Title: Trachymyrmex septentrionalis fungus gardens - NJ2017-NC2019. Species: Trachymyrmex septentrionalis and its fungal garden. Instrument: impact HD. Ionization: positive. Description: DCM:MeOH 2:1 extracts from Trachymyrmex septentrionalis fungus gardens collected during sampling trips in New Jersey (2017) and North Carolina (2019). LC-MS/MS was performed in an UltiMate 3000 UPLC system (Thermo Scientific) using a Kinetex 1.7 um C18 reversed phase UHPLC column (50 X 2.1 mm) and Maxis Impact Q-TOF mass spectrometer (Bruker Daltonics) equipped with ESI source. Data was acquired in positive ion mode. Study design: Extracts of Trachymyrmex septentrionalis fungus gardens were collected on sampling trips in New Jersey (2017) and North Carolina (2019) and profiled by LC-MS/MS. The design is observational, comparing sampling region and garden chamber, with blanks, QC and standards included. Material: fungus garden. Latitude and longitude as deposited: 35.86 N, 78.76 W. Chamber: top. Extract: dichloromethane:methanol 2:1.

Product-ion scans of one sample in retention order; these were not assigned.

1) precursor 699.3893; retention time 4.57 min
98.9553,54;145.0262,36;191.1609,83;203.1619,71;243.0131,100;249.1694,36;411.3547,73;412.3602,29;437.1887,36;439.3507,45.

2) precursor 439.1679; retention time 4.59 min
135.0926,3;209.1003,2;230.0384,5;303.1132,3;437.1885,100;439.1690,12.

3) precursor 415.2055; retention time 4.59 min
107.0577,9;119.0597,66;135.0555,12;168.0578,12;178.0789,24;181.0664,26;194.0753,32;209.0623,14;209.0998,100;210.1056,7.

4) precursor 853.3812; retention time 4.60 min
147.0194,5;184.0514,7;209.0989,7;245.0989,4;335.2099,5;367.2367,4;437.1891,100;438.1927,30;439.1671,31;440.1708,10.

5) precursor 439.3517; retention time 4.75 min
95.0557,44;135.0925,51;147.0938,43;149.1103,67;189.1453,65;191.1616,42;201.1450,46;203.1617,100;205.1777,47;437.1895,56.

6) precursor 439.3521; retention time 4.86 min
109.0744,11;133.0769,16;135.0923,12;147.0943,19;189.1452,35;191.1612,58;203.1618,100;204.1650,24;205.1769,16;437.1885,20.

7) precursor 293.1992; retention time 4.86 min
81.0369,3;95.0200,6;105.0419,4;107.0222,4;119.0592,2;121.0387,4;151.0891,11;165.1091,3;177.1086,3;293.1993,100.

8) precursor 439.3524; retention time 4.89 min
119.0595,14;121.0751,13;135.0924,14;147.0946,17;161.1104,14;163.1272,13;189.1451,38;191.1609,55;203.1619,100;204.1650,17.

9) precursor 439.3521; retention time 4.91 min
95.0557,14;121.0751,13;133.0766,14;135.0927,16;147.0934,14;163.1277,13;189.1446,42;191.1610,52;203.1614,100;204.1647,17.

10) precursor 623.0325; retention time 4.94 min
331.9453,12;393.9642,23;413.9714,13;415.9669,14;455.9838,20;475.9907,23;477.9863,35;540.0038,97;558.0146,31;623.0314,100.

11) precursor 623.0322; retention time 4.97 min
331.9461,13;393.9644,24;413.9706,17;415.9662,15;455.9834,22;475.9897,24;477.9851,40;540.0043,98;558.0150,35;623.0322,100.

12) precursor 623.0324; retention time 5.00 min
331.9443,10;393.9633,21;413.9706,13;415.9660,12;455.9831,17;475.9917,15;477.9855,36;540.0045,89;558.0151,33;623.0318,100.

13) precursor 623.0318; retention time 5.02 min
331.9444,11;393.9636,22;413.9707,14;415.9668,13;455.9836,18;475.9901,22;477.9863,36;540.0045,95;558.0153,32;623.0313,100.

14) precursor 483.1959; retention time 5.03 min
121.0753,6;133.0403,9;161.0374,5;161.1112,5;165.0706,15;193.0667,100;194.0697,12;208.0908,13;313.2620,13;481.2928,5.

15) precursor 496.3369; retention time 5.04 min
95.0564,5;104.0793,22;109.0735,4;124.9748,8;184.0540,100;185.0576,7;313.2602,5;493.3225,11;494.3347,9;496.3359,14.

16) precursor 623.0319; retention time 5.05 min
331.9433,14;393.9638,26;413.9714,17;415.9658,14;455.9832,19;475.9901,22;477.9862,41;540.0035,95;558.0156,33;623.0317,100.

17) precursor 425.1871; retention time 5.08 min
107.0584,4;159.0937,4;176.0243,8;201.0336,11;203.0495,12;216.0588,100;217.0646,23;231.0811,4;234.0710,4;425.1863,49.

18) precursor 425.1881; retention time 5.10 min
176.0238,9;189.0327,2;201.0345,12;203.0503,12;213.0723,3;216.0589,100;217.0642,18;231.0837,3;234.0709,3;425.1877,43.

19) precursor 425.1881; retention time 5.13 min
176.0246,10;189.0333,3;201.0340,12;203.0501,13;213.0723,4;216.0589,100;217.0642,18;231.0831,4;234.0705,3;425.1881,41.

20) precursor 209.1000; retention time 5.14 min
107.0218,58;119.0230,49;135.0564,49;147.0213,74;151.0530,87;153.0327,50;163.0539,100;178.0786,68;179.0502,88;181.0665,64.

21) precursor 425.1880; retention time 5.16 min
176.0241,11;189.0331,3;201.0344,13;203.0494,11;213.0712,3;216.0588,100;217.0641,20;231.0831,4;234.0701,3;425.1874,40.

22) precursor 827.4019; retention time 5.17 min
216.0589,10;217.0647,4;425.1878,100;426.1916,28;427.1935,4;443.1993,2.

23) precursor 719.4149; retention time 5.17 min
203.0500,3;209.0985,3;216.0588,15;217.0657,3;317.1980,37;318.2010,8;319.2130,3;425.1878,100;426.1920,25;427.1977,4.

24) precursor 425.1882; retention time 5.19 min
176.0247,10;184.0563,4;201.0344,18;203.0519,12;205.1417,6;216.0588,100;217.0638,19;234.0735,5;394.3013,6;425.1873,33.

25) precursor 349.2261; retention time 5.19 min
195.0802,20;347.2455,6;349.2279,100.

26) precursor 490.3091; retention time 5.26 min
89.0312,1;133.0606,2;159.0920,1;173.1109,2;177.0915,3;189.1475,1;427.3132,1;487.3002,2;487.7999,2;490.3079,100.

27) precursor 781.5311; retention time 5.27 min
89.0303,1;184.0546,1;321.2318,1;781.5322,100.

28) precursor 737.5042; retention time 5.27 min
184.0547,1;737.5047,100.

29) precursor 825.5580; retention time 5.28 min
133.0615,1;184.0546,4;245.1254,1;313.2603,1;349.2256,1;483.3626,1;497.2845,2;498.2885,1;823.4750,1;825.5594,100.

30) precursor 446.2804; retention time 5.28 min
89.0306,2;124.0555,2;133.0610,6;135.0923,2;159.0950,2;443.3465,2;443.7726,3;444.2801,2;444.3514,2;446.2802,100.

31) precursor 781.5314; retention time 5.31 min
184.0565,1;321.2324,1;779.4930,1;781.5314,100.

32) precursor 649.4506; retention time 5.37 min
184.0540,11;190.0300,1;207.0788,2;209.0999,1;337.2268,1;505.3485,2;646.3914,1;647.4138,2;647.4451,2;649.4507,100.

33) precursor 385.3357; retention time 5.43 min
84.0137,54;102.0268,44;109.0739,20;130.0254,100;148.0374,64;268.2864,71;269.2905,15;292.2865,29;310.2986,44;385.3319,18.

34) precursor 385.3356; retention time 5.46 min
83.0532,11;84.0137,15;130.0247,36;148.0372,30;268.2866,100;269.2914,21;292.2883,23;310.3001,54;311.2983,25;385.3349,17.

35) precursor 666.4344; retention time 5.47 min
124.9757,4;181.0664,3;184.0537,100;185.0590,6;193.0658,4;259.1567,20;347.2134,4;663.4152,29;664.4083,13;666.4370,15.

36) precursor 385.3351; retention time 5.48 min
84.0129,18;130.0250,30;148.0379,15;149.1096,13;268.2878,100;269.2891,18;292.2887,29;310.2993,47;311.2974,21;385.3339,16.

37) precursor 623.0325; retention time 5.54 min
331.9445,12;393.9643,21;413.9707,14;415.9658,12;455.9821,16;475.9888,21;477.9851,34;540.0044,89;558.0143,26;623.0315,100.

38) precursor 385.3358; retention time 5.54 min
96.0538,10;97.0709,11;103.0226,10;149.1098,11;268.2873,100;269.2892,13;292.2890,25;310.2979,69;311.3018,21;385.3340,20.

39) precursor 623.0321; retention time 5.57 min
331.9446,12;393.9635,24;413.9719,15;415.9670,13;455.9844,22;475.9905,25;477.9848,39;540.0049,100;558.0154,31;623.0321,100.

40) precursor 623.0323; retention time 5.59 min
393.9644,22;413.9706,14;455.9833,17;475.9888,21;477.9858,33;540.0045,87;545.2167,23;558.0154,29;605.2399,23;623.0318,100.

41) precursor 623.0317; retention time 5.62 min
393.9633,20;455.9832,16;475.9910,17;477.9860,32;540.0034,85;545.2167,23;558.0159,26;573.2128,12;605.2386,21;623.0316,100.

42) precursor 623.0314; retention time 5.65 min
393.9646,20;415.9658,13;455.9833,17;475.9888,19;477.9857,32;540.0049,87;545.2167,20;558.0145,27;605.2392,21;623.0316,100.

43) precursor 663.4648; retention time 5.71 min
136.0390,3;184.0542,37;227.1121,4;245.1239,3;313.2660,4;431.3055,2;481.3857,5;483.3636,2;661.4262,8;663.4654,100.

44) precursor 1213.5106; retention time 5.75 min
607.2545,100;608.2590,38;609.2687,14;610.2715,2.

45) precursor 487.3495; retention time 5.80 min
137.1088,5;340.2667,6;381.3081,6;423.3211,25;424.3191,9;469.3281,100;470.3288,36;471.3316,5;485.1113,10;485.3294,10.

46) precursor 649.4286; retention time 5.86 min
177.0365,5;184.0536,28;535.2353,6;579.2228,18;580.2195,5;603.2243,5;621.2323,5;635.2474,5;647.4146,21;649.4302,100.

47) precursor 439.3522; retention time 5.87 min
109.0737,14;121.0751,19;133.0762,16;135.0927,21;147.0942,16;189.1448,41;191.1601,60;203.1621,100;204.1661,21;205.1778,30.

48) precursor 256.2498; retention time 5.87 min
74.0265,3;81.0380,2;88.0458,9;102.0624,10;116.0800,8;256.2495,100.

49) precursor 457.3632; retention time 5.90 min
95.0565,36;109.0730,38;121.0752,54;149.1091,65;163.1263,92;175.1282,37;189.1438,57;191.1597,47;203.1622,67;411.3555,100.

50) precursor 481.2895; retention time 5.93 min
355.2162,50;356.2201,14;357.2227,2;373.2280,2;479.3103,1;481.2887,100.

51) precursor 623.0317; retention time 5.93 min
393.9638,20;455.9841,18;475.9896,24;477.9860,38;538.2565,35;540.0046,92;558.0169,30;565.2430,28;566.2476,14;623.0314,100.

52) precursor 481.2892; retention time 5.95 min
355.2162,45;356.2194,12;357.2204,1;373.2310,2;479.3067,1;479.3459,2;481.2887,100.

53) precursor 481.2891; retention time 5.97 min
140.0464,2;153.0699,1;168.0454,3;355.2161,55;356.2191,13;373.2242,2;479.3063,1;479.3420,2;481.2892,100.

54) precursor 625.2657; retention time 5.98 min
393.9641,4;477.9854,5;538.2549,10;540.0035,14;558.0147,5;565.2426,7;566.2496,4;622.0288,100;623.0318,25;625.2653,17.

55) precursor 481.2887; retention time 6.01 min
107.0593,4;138.0308,8;140.0466,8;168.0450,16;355.2162,35;356.2198,19;357.2364,6;478.3362,21;479.3453,21;481.2879,100.

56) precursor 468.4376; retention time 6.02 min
102.0623,19;123.0906,6;311.2837,69;312.2890,14;328.3094,12;368.3448,100;369.3488,32;453.3305,9;465.3307,5;468.4373,54.

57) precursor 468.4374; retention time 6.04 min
102.0629,14;123.0920,5;311.2836,67;312.2865,13;328.3089,14;329.3147,4;368.3449,100;369.3467,26;453.3304,9;468.4365,51.

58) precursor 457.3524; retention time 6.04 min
107.0575,6;121.0753,6;173.1125,5;421.3407,20;422.3454,8;437.3341,8;439.3140,8;439.3542,9;455.3463,48;457.3456,100.

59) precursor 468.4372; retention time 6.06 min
102.0619,9;123.0910,6;311.2834,65;312.2881,14;328.3116,14;368.3449,100;369.3488,30;453.3319,13;466.3307,5;468.4371,60.

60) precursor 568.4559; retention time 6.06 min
102.0632,8;123.0911,19;311.2826,35;312.2874,7;368.3445,100;369.3473,28;370.3499,6;394.3605,6;565.4368,8;568.4553,28.

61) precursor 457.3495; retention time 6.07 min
95.0567,16;119.0595,16;135.0936,15;173.1123,15;175.1292,25;203.1629,15;421.3405,31;437.3366,28;455.3475,100;457.3434,66.

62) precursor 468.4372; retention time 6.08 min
85.0349,5;102.0637,14;123.0912,4;311.2841,67;312.2878,13;328.3105,10;368.3447,100;369.3491,24;453.3315,12;468.4370,48.

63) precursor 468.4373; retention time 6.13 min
85.0331,6;102.0632,18;123.0919,6;311.2865,78;312.2874,19;328.3108,17;368.3451,100;369.3472,33;370.3495,6;468.4359,65.

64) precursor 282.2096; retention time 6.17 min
134.0720,83;135.0754,7;170.0753,2;210.1105,11;211.1184,13;212.1214,4;282.2090,100.

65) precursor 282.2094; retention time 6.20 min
106.0398,2;134.0721,77;135.0756,8;149.1072,2;170.0752,3;210.1100,10;211.1190,13;282.2091,100.

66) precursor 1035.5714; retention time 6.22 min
259.1556,28;489.2070,17;561.2653,19;593.2756,65;594.2768,25;969.5781,38;970.5798,30;1002.5729,63;1003.5759,43;1035.5708,100.

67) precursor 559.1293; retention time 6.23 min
210.0579,6;223.0493,9;225.0308,10;283.2498,6;288.0003,6;357.0618,7;519.3071,8;556.4045,6;557.4277,8;559.1299,100.

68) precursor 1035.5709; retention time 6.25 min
259.1555,38;561.2633,28;593.2747,57;594.2768,21;936.5698,17;969.5799,34;970.5874,33;1002.5741,73;1003.5735,44;1035.5728,100.

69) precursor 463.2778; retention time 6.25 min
121.0759,1;147.0956,1;165.0686,2;299.0506,1;355.2157,38;356.2190,11;357.2212,2;373.2267,2;461.3438,1;463.2771,100.

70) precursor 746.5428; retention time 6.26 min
138.0667,32;184.0545,33;260.2252,41;272.2461,37;280.2499,25;412.3374,65;429.3660,27;534.4852,100;535.4907,31;552.4969,46.

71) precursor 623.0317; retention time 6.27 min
331.9442,13;393.9629,22;413.9689,12;415.9648,13;455.9828,18;475.9887,23;477.9846,37;540.0038,97;558.0155,32;623.0320,100.

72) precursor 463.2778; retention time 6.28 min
81.0397,1;109.0748,2;121.0395,1;135.0918,2;138.0300,1;355.2164,35;356.2203,8;445.3234,2;461.3235,2;463.2771,100.

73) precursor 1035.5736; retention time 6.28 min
184.0516,12;259.1564,23;591.2601,22;592.2610,14;593.2739,100;594.2747,39;969.5683,11;1002.5650,22;1033.6740,17;1035.5699,36.

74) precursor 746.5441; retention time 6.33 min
184.0556,38;231.1946,30;260.2236,100;261.2083,35;272.2468,70;278.2358,31;514.4589,64;515.4631,34;532.4706,45;566.4755,31.

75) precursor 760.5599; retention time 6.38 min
126.0672,44;138.0673,100;184.0537,65;257.2133,46;272.2461,91;275.2239,39;290.2368,48;308.2495,35;411.3556,47;429.3677,59.

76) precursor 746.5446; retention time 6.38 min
231.1949,27;260.2235,100;272.2456,61;275.2234,27;278.2352,27;292.2517,39;514.4600,42;532.4670,36;534.4851,31;566.4753,28.

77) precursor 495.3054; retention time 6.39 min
81.0407,3;105.0438,3;355.2177,36;356.2213,12;373.2274,3;451.3178,3;493.2878,5;493.3298,6;493.3784,3;495.3048,100.

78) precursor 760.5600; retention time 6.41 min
138.0667,44;184.0543,100;272.2460,51;275.2260,29;290.2355,30;308.2490,24;411.3558,52;429.3685,85;483.3057,43;546.4838,28.

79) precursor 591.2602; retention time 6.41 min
262.0564,5;348.0967,6;350.1102,4;487.2470,3;531.2381,6;532.2402,9;533.2533,23;534.2617,5;589.4094,5;591.2595,100.

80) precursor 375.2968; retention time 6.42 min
157.0790,53;207.0989,20;209.1157,32;223.1319,22;234.1246,25;235.1332,71;249.1485,64;250.1560,84;251.1639,39;375.2974,100.

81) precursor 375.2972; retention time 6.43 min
157.0791,43;195.0954,27;209.1141,31;221.1169,25;223.1324,40;235.1332,51;249.1489,88;250.1572,79;251.1632,41;375.2966,100.

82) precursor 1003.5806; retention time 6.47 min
259.1555,41;260.1578,21;694.3688,18;937.5840,36;938.5883,17;968.5598,14;970.5836,68;971.5870,44;972.5954,15;1003.5822,100.

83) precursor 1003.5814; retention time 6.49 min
259.1552,51;260.1566,19;937.5792,44;938.5891,34;968.5649,32;969.5728,19;970.5828,71;971.5856,40;1001.5685,31;1003.5778,100.

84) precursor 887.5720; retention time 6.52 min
259.1555,8;515.2423,25;516.2415,9;547.2719,8;575.2639,100;576.2677,41;577.2727,8;869.5709,8;885.5594,55;887.5704,62.

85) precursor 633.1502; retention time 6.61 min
223.0459,14;284.9954,8;299.0530,8;301.0459,11;355.0594,13;356.0648,10;357.0594,17;630.2794,16;631.4547,16;633.1499,100.

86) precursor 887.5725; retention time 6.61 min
119.0596,61;575.2650,100;576.2658,36;689.2468,33;767.2927,53;768.2927,29;807.3232,37;885.3733,100;885.5604,54;887.5704,59.

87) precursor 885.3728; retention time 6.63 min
119.0590,67;441.3678,45;442.3703,26;575.2651,41;649.2134,30;689.2435,29;767.2931,57;768.2952,31;807.3250,40;885.3713,100.

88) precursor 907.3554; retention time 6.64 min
441.3677,7;520.2420,3;547.2685,4;575.2630,8;576.2664,5;661.3021,6;662.3129,4;903.5717,5;904.5729,9;907.3546,100.

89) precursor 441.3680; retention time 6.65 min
95.0565,6;121.0754,6;135.0928,8;149.0733,10;189.1456,6;191.1605,6;233.1736,8;287.2255,15;439.3517,45;441.3673,100.

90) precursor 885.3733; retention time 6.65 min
119.0589,54;575.2648,61;576.2684,22;649.2122,25;689.2427,36;767.2924,52;768.2964,25;807.3260,46;808.3279,22;885.3727,100.

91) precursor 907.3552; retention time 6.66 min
547.2719,4;575.2637,12;576.2697,8;661.2989,7;662.3092,5;903.5692,10;904.5728,12;905.5682,5;905.6122,5;907.3546,100.

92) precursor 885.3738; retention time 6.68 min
119.0593,22;515.2422,26;516.2411,11;547.2710,8;575.2646,100;576.2682,32;767.2951,13;807.3221,10;869.5629,11;885.3740,13.

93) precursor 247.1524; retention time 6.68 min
107.0322,12;124.0614,100;125.0622,7;148.0627,29;165.0929,10.

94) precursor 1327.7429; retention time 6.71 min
259.1562,46;260.1604,18;853.4454,13;1229.7618,15;1261.7516,24;1262.7532,33;1294.7373,56;1295.7440,52;1296.7455,14;1327.7418,100.

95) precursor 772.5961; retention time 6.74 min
184.0536,32;257.2123,37;274.2395,30;275.2241,75;276.2276,22;292.2508,63;300.2788,100;301.2818,20;574.5208,43;592.5293,37.

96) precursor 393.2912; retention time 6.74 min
95.0567,4;133.0738,3;149.0004,100;150.0041,7;167.0136,5;227.1254,4;281.1588,4;375.2979,4;391.3003,6;393.2906,37.

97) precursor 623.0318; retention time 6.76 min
331.9431,11;393.9640,22;413.9713,15;415.9666,14;455.9843,19;475.9895,24;477.9856,38;540.0040,89;558.0152,33;623.0314,100.

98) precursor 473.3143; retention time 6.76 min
249.0531,29;250.0562,5;305.1195,59;306.1243,11;361.1845,100;362.1885,27;417.2483,13;418.2552,5;471.3362,4;473.3162,4.

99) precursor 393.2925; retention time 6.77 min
95.0562,7;131.0589,6;145.0797,8;147.0932,8;149.0002,100;159.0936,6;161.1087,6;167.0105,5;391.2974,7;393.2892,26.

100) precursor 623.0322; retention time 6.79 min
331.9425,11;393.9635,21;413.9714,14;415.9662,13;455.9812,18;475.9894,19;477.9852,34;540.0041,95;558.0157,29;623.0311,100.

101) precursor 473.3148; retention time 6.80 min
106.0216,15;249.0523,26;305.1195,64;306.1213,11;361.1837,100;362.1891,30;363.1923,5;417.2476,20;418.2529,6;471.3404,6.

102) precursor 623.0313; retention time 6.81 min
331.9436,13;393.9627,19;413.9698,12;415.9677,12;455.9827,18;475.9894,18;477.9845,34;540.0045,95;558.0161,28;623.0314,100.

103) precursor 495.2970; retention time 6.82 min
95.0565,14;107.0562,4;109.0722,5;125.0710,6;135.0928,5;169.0285,7;455.3504,5;456.3415,5;493.3127,8;495.2965,100.

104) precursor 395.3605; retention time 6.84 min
81.0387,28;131.0611,41;133.0766,50;145.0777,96;147.0940,52;157.0789,28;159.0951,100;173.1114,39;213.1468,25;395.3596,72.

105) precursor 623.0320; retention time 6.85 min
393.9627,16;413.9693,11;415.9647,9;455.9825,13;475.9890,18;477.9865,30;540.0037,81;541.0079,9;558.0156,24;623.0314,100.

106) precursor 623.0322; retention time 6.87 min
393.9648,18;413.9717,13;415.9666,13;455.9823,15;475.9886,21;477.9856,34;540.0032,87;541.0068,11;558.0150,30;623.0315,100.

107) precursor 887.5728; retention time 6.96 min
429.3676,6;473.2264,5;515.2416,19;516.2448,6;547.2672,4;575.2640,65;576.2673,29;577.2680,5;885.5587,100;887.5688,65.

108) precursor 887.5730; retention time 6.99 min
473.2335,5;515.2405,17;516.2432,6;547.2679,5;575.2648,49;576.2697,22;869.5576,5;870.5635,5;885.5552,100;887.5689,57.

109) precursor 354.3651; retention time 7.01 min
88.0466,2;102.0643,2;130.0995,1;284.2825,48;285.2879,7;286.2897,1;354.3646,100.

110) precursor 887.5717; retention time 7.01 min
515.2418,15;516.2446,5;547.2727,5;575.2642,57;576.2686,24;577.2728,4;869.5611,4;870.5643,4;885.5572,100;887.5696,56.

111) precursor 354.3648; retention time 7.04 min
88.0447,2;97.0725,1;102.0635,3;109.0739,2;158.1314,3;172.1512,2;284.2823,36;285.2853,8;354.3650,100.

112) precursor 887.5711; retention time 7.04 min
515.2433,14;516.2471,6;547.2668,4;575.2643,57;576.2663,22;577.2698,4;869.5686,3;870.5660,3;885.5568,100;887.5689,55.

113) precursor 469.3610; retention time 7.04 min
95.0558,6;109.0722,5;121.0756,3;123.0189,3;150.1075,4;230.2335,4;466.4991,8;467.3440,9;467.4926,8;469.3596,100.

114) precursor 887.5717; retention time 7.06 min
515.2421,11;516.2430,5;547.2692,5;575.2642,52;576.2676,17;577.2687,4;825.5385,4;869.5605,4;885.5577,100;887.5710,53.

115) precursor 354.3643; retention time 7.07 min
88.0454,3;102.0630,1;109.0749,2;130.0998,1;186.1613,1;284.2825,50;285.2863,13;354.3646,100.

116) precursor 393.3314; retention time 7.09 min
95.0571,14;97.0726,11;109.0013,44;109.0750,9;127.0143,100;145.0817,10;169.0663,11;197.1013,18;225.1324,14;253.1665,14.

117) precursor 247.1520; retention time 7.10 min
83.0291,8;107.0327,7;124.0613,100;125.0621,9;148.0655,22;165.0918,14;189.0967,3.

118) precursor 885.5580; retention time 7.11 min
473.2338,4;515.2437,11;516.2459,5;547.2693,5;575.2646,41;576.2675,14;825.5364,3;827.5505,4;869.5605,3;885.5571,100.
